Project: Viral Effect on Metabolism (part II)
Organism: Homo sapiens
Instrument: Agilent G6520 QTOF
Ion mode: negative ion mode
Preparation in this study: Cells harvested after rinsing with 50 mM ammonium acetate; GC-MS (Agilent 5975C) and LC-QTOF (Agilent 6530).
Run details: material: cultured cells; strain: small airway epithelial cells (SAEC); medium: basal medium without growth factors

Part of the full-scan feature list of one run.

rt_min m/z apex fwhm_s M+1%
20.80 180.993 1.6e3 6 -
20.87 423.276 2.2e3 46 -
20.89 475.300 2.2e3 62 -
20.89 270.936 1.7e3 56 -
20.90 463.287 2.2e3 11 -
20.90 291.102 1.9e3 67 -
20.90 294.891 1.7e3 6 -
20.94 214.913 2.2e3 18 -
20.95 325.024 2.2e3 77 -
20.95 114.927 1.6e3 270 -
20.97 178.984 1.9e3 60 -
21.00 339.030 1.8e3 21 -
21.00 499.275 1.7e3 89 -
21.04 210.916 4.9e3 271 -
21.09 391.246 2.2e3 8 -
21.09 331.000 2.2e3 9 -
21.09 195.035 1.9e3 32 -
21.15 463.993 2.4e3 13 -
21.15 581.925 2.0e3 14 -
21.15 180.994 1.9e3 93 -
21.17 442.017 5.0e3 9 15
21.17 559.935 3.1e3 12 -
21.17 198.959 1.9e3 14 -
21.19 565.942 1.8e3 13 -
21.20 286.049 2.6e3 108 -
21.20 120.034 2.3e3 9 -
21.25 254.021 1.8e3 23 -
21.29 195.037 1.8e3 12 -
21.34 249.029 3.5e3 63 -
21.34 232.179 2.4e3 126 -
21.34 339.034 1.8e3 9 -
21.37 171.139 1.9e3 184 -
21.39 325.023 2.4e3 26 -
21.42 205.055 2.1e3 297 -
21.45 330.997 2.8e3 170 -
21.45 327.015 1.8e3 45 -
21.47 450.311 2.7e3 15 -
21.49 235.044 1.9e3 73 -
21.49 307.017 1.6e3 21 -
21.52 489.278 2.1e3 9 -
